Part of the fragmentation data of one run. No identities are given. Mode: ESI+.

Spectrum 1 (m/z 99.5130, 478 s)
strong (>30%): 97.0102 88.0047
medium (5-30%): 98.0093 89.0023 78.9994
weak (<5%): 87.9765 82.0661 76.9335

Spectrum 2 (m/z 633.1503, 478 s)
strong (>30%): 633.1537
medium (5-30%): 372.1027 357.0759 355.0706 268.9734 226.0417 223.0700
weak (<5%): 630.5846 630.4614 510.6863 465.8256 374.0900 341.0313 299.0624 269.0031 228.0268 225.0433 195.0025

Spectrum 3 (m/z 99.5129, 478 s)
strong (>30%): 97.0102 88.0052
medium (5-30%): 98.0054 96.9944 89.0070 83.0489 81.0719 78.9988
weak (<5%): 92.9543

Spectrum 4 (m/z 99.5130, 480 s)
strong (>30%): 98.0079 97.0091 88.0043
medium (5-30%): 89.0036 84.9455 83.9953 79.9985

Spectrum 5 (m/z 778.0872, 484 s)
strong (>30%): 693.9933 605.5439 561.9764
medium (5-30%): 775.5455 736.0554 693.9318 606.5618 555.6247 539.0729 508.6096 445.2787 338.0637 329.1896 243.9392 220.0257 168.0683 144.9515 81.0694

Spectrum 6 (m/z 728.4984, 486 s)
strong (>30%): 728.4978
medium (5-30%): 726.9554 679.4733 678.4489 622.4181 223.9792 117.0903 108.0850
weak (<5%): 603.4210 415.0288 313.1923 277.0155 229.1015 215.1541 193.1597 184.0694 157.1233 115.0745

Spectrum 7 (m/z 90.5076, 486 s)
strong (>30%): 89.0013 88.0030 78.9993
medium (5-30%): 86.9440

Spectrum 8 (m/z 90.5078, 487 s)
strong (>30%): 89.0024 88.0040
medium (5-30%): 88.5058 80.4980 79.5000 78.9947 76.5138

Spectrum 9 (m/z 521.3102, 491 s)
strong (>30%): 521.3079
medium (5-30%): 518.3988 481.7781 475.3953 431.7512 403.2285 365.1006 335.9920 281.1200 275.1634 225.0514 224.0060 205.0909 199.0525 183.0873 133.1117 123.1151 123.0479

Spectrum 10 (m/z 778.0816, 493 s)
strong (>30%): 693.9897
medium (5-30%): 737.0976 736.0203 698.4733 695.0135 660.2112 606.8939 496.3163 332.9996 291.1674 259.0512 252.1412 210.9253 209.9178 189.0043 164.9613 115.0782 75.9934

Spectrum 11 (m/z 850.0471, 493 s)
strong (>30%): 808.0027
medium (5-30%): 850.0512 809.0045 675.9758 563.9714
weak (<5%): 543.9683 359.9473 299.9286 248.9202 247.9327 246.9256 245.9368 228.9099 227.9246 212.9187 175.9904 167.9388 165.9433

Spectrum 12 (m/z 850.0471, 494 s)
strong (>30%): 808.0020
medium (5-30%): 850.0493 809.0082 675.9835 543.9575 411.9478 319.9347 299.9262 245.9401 229.9226 228.9102 227.9242
weak (<5%): 810.0359 677.0027 248.9218 243.9399 230.9278 185.9493

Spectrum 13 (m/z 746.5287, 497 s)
strong (>30%): 744.8270 505.3330 447.2926 389.2527 186.1256 117.0897 101.0959 99.0804 81.0319
medium (5-30%): 738.5197 737.5110 737.4681 621.4243 506.3460 448.2976 390.2545 215.1511 87.0446

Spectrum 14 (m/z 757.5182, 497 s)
strong (>30%): 757.5189
medium (5-30%): 216.0054 175.1323
weak (<5%): 691.5706 593.9982 448.3084 444.0003 389.2696 351.8841 331.1806 327.0829 244.1746 233.1751 195.9963 157.1289 117.0886 108.0861 87.0461

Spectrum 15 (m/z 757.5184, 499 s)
strong (>30%): 757.5179
weak (<5%): 567.2975 525.3350 389.2473 386.2177 344.8780 298.9724 291.2199 284.8197 283.2699 275.0872 260.0678 246.0651 238.1116 155.0642 147.1160 129.0702 123.0436

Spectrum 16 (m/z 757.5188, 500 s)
strong (>30%): 757.5149
medium (5-30%): 711.9697 679.4589 215.1500
weak (<5%): 691.6245 632.9242 434.2036 415.7161 389.2558 369.3083 352.7713 305.2251 235.1542 221.1224 216.0114 204.1095 190.9005 179.9818

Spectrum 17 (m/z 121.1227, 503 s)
strong (>30%): 117.9581 115.9644 106.0163 97.0073 88.0042
medium (5-30%): 116.9730 114.9863 106.8441 105.0687 103.9528 102.9563 98.0080 78.9329

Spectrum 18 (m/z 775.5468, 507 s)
strong (>30%): 693.9899 563.3756 505.3299 447.3005 429.9516 186.1293 117.0918 99.0803
medium (5-30%): 771.6774 694.9955 693.8417 679.4382 621.4186 389.2573 387.2416 313.1981 190.9011 176.9979

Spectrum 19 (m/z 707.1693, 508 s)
strong (>30%): 707.1718
medium (5-30%): 374.1021 373.1027 357.0684 356.0722 300.0618 299.0630 285.0105 281.0594 267.9998 267.2922 257.0287 225.0475 210.9619 209.0347 181.0665 111.0837 80.9533

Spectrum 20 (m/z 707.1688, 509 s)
strong (>30%): 707.1702
medium (5-30%): 431.0807 361.0219 301.0718 299.0598 284.0482 270.9643 269.9781 267.0031 208.0363
weak (<5%): 430.1020 350.8144 325.9871 271.0985 227.0293 226.0464 201.0510 155.0958

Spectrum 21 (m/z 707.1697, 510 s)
strong (>30%): 707.1678
medium (5-30%): 705.4943 645.5394 373.0990 372.1008 355.0711 300.0649 299.0630 286.0309 285.0079 283.0410 226.0391 172.0159 147.0643 121.0376 94.0663
weak (<5%): 277.2160 193.1745

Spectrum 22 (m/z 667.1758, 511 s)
strong (>30%): 431.0813 429.0916 360.0325 359.0291 355.0702 324.9802 299.0606 285.0107 239.0927 225.0441 149.0478
medium (5-30%): 664.5790 663.5541 430.0854 360.0031 301.0573 300.0724 268.9792

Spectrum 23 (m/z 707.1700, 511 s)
strong (>30%): 707.1702
medium (5-30%): 622.0334 614.4517 579.9838 374.1073 372.1009 360.0342 357.0645 355.0762 306.0308 294.0444 281.0484 225.0515 223.0683 220.1448 209.0416 207.0356 158.0233

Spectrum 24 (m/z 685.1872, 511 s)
strong (>30%): 429.0903 371.1074 359.0361 355.0704 299.0627 225.0469 207.0332 123.0418
medium (5-30%): 430.0863 362.0289 356.0745 341.0278 285.0060 268.9753 265.0254 223.0653 91.0583 90.9788

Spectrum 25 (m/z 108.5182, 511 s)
strong (>30%): 106.0155 97.0128
medium (5-30%): 97.9959 81.0705

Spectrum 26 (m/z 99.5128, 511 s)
strong (>30%): 97.0100 88.0044
medium (5-30%): 98.0065 93.0025 89.0025
weak (<5%): 92.9521

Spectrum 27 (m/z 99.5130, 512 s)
strong (>30%): 98.0069 97.0099 88.0045
medium (5-30%): 91.0104 83.9967

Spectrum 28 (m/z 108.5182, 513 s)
strong (>30%): 107.0121 106.0147 98.0050 97.0091 88.0047
medium (5-30%): 97.9538

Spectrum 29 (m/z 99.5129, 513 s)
strong (>30%): 97.0103 88.0038
medium (5-30%): 98.0079 93.0037 88.9966 78.9983

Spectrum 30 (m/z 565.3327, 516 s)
strong (>30%): 565.3326 310.3098
medium (5-30%): 493.2404 309.3209 300.3179 299.3033 283.2929 282.2791 281.3010 244.0881 223.0098 219.2132 153.9326 123.0899 81.0723
weak (<5%): 524.4173 311.3146 105.0689

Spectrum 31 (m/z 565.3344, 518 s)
strong (>30%): 565.3371
medium (5-30%): 311.3125 310.3134 309.3301 299.3085 283.2900 282.2803 281.2926
weak (<5%): 396.0925 344.7067 328.3444 327.3349 283.0781 262.1148 237.7788 133.1017 104.1088 85.0330

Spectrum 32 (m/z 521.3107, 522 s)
strong (>30%): 521.3162
medium (5-30%): 517.8499 344.9777 300.0667 297.0591 283.0820 234.1136 229.0038 226.0408 216.1351 208.9186 202.9843 199.0640 194.9563 170.0534 156.0387 153.0110 133.9718

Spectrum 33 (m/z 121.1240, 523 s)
strong (>30%): 117.9613 115.9648 103.9571 102.9412 97.0093 96.9436 94.9412 93.0650 89.1267 88.0034 77.0378 76.9316

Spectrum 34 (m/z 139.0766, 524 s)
strong (>30%): 139.0778
medium (5-30%): 134.8728 126.9718 123.0788 121.0790 116.9609 115.9665 85.0314 79.0219
weak (<5%): 97.0597 91.0520 80.9490

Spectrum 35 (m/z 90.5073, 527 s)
strong (>30%): 88.0059

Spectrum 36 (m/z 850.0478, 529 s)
strong (>30%): 808.0027
medium (5-30%): 850.0510 809.0098 675.9816 245.9402
weak (<5%): 810.0092 696.0056 693.9958 543.9623 451.9601 319.9174 317.9385 299.9293 246.9216 236.9637 227.9293 175.9885

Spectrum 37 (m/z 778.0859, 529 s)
strong (>30%): 693.9936
medium (5-30%): 774.5309 736.0438 696.0198 694.9929 525.3579 380.2524 357.9565 326.1636 246.9233 244.9260 243.9492 195.0048 185.9554 173.9956 117.0968 108.0866 95.0884

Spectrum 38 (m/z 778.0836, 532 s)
strong (>30%): 694.9883 693.9951 429.9495
medium (5-30%): 775.5980 736.0413 525.3690 496.3065 299.0617 297.9330 285.0059 245.9395 243.9434 225.9295 206.9147 201.9004 190.9033 187.1246 153.0914

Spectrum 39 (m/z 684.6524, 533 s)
strong (>30%): 684.6465 667.6499 666.6391 282.2828 264.2735
medium (5-30%): 351.2582 326.1469 300.2927 270.2772 266.1032 265.2705 208.9230 191.9093 190.9989 174.1152 139.0037 94.0648 85.1046

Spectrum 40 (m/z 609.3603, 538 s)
strong (>30%): 609.3630
medium (5-30%): 607.5251 563.3421 547.5273 497.2442 366.2025 350.7082 214.1591 95.0856
weak (<5%): 606.6129 402.0031 285.2675 275.2776 227.0940 217.0215 199.0559 109.1007 87.0808

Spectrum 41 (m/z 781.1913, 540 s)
strong (>30%): 781.1862 693.9937
medium (5-30%): 778.0754 737.0609 736.0333 694.9963 618.5218 617.5137 561.9526 373.0958 357.0768 355.0793 337.9467 317.9433 300.0660 299.0551 225.9325 225.0619

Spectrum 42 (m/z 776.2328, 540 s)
strong (>30%): 693.9971 371.1019 285.0132 281.0545 149.0446
medium (5-30%): 774.5350 772.6668 561.9793 505.1074 430.0925 372.0976 359.0348 355.0710 299.0621 245.9405 225.0387 223.0670 207.0356

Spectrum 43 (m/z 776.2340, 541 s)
strong (>30%): 693.9928 371.1011 299.0634 225.0463 223.0619
medium (5-30%): 736.0333 503.1195 445.1248 429.0843 373.0990 372.1021 355.0723 297.0890 283.0350 281.0508 265.0194 226.0459 207.0316

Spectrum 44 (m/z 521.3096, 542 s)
strong (>30%): 521.3086
medium (5-30%): 357.1569 353.1281 300.0599 299.0592 277.1766 243.0892 242.1107 239.0991 223.0662 191.0036 190.9029 170.0576 162.9314 162.9090 138.9804 123.0400 99.0845

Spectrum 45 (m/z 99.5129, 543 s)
strong (>30%): 98.0073 97.0103 88.0039
medium (5-30%): 89.0033 81.0717 79.9974

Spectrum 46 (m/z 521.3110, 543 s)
strong (>30%): 521.3107
medium (5-30%): 473.7546 301.0847 299.0650 287.1237 283.0288 281.0551 248.9915 227.0221 225.0450 223.0620 208.9185 207.0345 191.0022 183.0653 172.0168 121.0986 95.0840

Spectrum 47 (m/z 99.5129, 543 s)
strong (>30%): 98.0100 97.0106 88.0061
medium (5-30%): 84.9427 83.0855 80.9392

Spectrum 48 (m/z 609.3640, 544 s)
strong (>30%): 609.3643
medium (5-30%): 232.1087 216.1015
weak (<5%): 606.5007 563.3502 495.2392 405.2632 381.1591 361.1202 313.2829 184.1104 183.0530 178.0044 177.1123 153.1249 140.0426 130.0633 123.1175

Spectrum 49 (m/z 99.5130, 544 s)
strong (>30%): 97.0094 89.0035 88.0044
medium (5-30%): 98.0072 93.0055 83.9957 80.9279 78.9991

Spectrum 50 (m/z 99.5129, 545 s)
strong (>30%): 97.0095
medium (5-30%): 92.9481 88.0043 87.0034 79.9994
weak (<5%): 98.0063

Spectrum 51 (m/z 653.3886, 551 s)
strong (>30%): 653.3905
medium (5-30%): 651.5540 634.6137 420.0215 277.9131 263.1177 209.0815 205.0736 190.9023 169.0889 85.1019
weak (<5%): 635.6207 559.1103 312.1816 168.0210 151.1462 137.1322 114.9559

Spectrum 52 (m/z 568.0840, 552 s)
strong (>30%): 566.3395 565.3347 175.1389 117.0915 108.0856
medium (5-30%): 566.5676 565.5626 310.3168 299.3102 283.2855 282.2810 281.2956 271.1255 233.1741 115.0779 101.0964 99.0811 87.0456

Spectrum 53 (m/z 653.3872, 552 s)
strong (>30%): 653.3920
medium (5-30%): 651.5524 539.2792 309.2780 265.2705 181.0908 155.0634
weak (<5%): 651.4863 537.4158 520.8804 470.7702 468.0693 425.3915 337.1555 327.1371 263.2529 144.9573 80.9476

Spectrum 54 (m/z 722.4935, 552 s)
strong (>30%): 664.4595 663.4518 607.3953 551.3264 496.2684 495.2699 439.2050 327.0779
medium (5-30%): 685.4372 665.4756 608.4044 497.2751 440.2126 384.1444 383.1410 328.0846 251.0435 123.0404

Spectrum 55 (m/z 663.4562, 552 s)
strong (>30%): 663.4511 608.3938 607.3884 551.3297 495.2653 439.2077 383.1463 327.0784
medium (5-30%): 661.4551 609.3967 552.3445 496.2681 440.2074 384.1446 329.0788 328.0799 281.1142 251.0463

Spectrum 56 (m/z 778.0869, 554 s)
strong (>30%): 693.9926
medium (5-30%): 736.0471 695.9908 694.9999 561.9747 541.9655 439.9953 439.1946 429.9512 357.9538 317.9404 297.9268 243.9389 225.9370 180.9779 153.9862 117.0903 99.0812

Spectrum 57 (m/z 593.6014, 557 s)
strong (>30%): 593.6080 310.3151
medium (5-30%): 591.2939 590.3978 356.0688 338.3418 327.3347 311.3181 309.3281 300.0717 266.9994 248.9899 233.1747 175.1376 117.0921 108.0877 81.0695 81.0336

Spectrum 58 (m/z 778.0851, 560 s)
strong (>30%): 736.0342 693.9943
medium (5-30%): 775.4988 775.4263 694.9916 606.5772 561.9838 433.2120 245.9341 243.9410 227.9277 223.9388 215.9675 195.0022 175.1312 164.9633 153.9852 117.0936

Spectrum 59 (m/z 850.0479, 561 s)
strong (>30%): 808.0023
medium (5-30%): 809.0054 675.9771
weak (<5%): 850.0464 810.0182 693.9830 655.9715 563.9787 543.9590 319.9380 299.9334 245.9393 228.9101 227.9290 212.9170

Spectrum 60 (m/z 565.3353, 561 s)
strong (>30%): 565.3349
medium (5-30%): 432.8331 339.3215 327.3375 310.3133 299.3068 282.2819 281.2936
weak (<5%): 377.2525 359.1563 331.2679 326.0724 311.3178 223.1718 214.8819 201.0051 170.1047 120.9804

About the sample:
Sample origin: Homo sapiens
MS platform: maXis
Preparation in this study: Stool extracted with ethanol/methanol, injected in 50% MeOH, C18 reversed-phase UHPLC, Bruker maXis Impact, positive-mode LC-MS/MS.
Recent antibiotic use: <1 month
Extract: ethanol extraction
Material: stool
Clinical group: rotavirus vaccine responder
Project: CMI - UVA Fecal Metabolomics 10.11.2018
Repository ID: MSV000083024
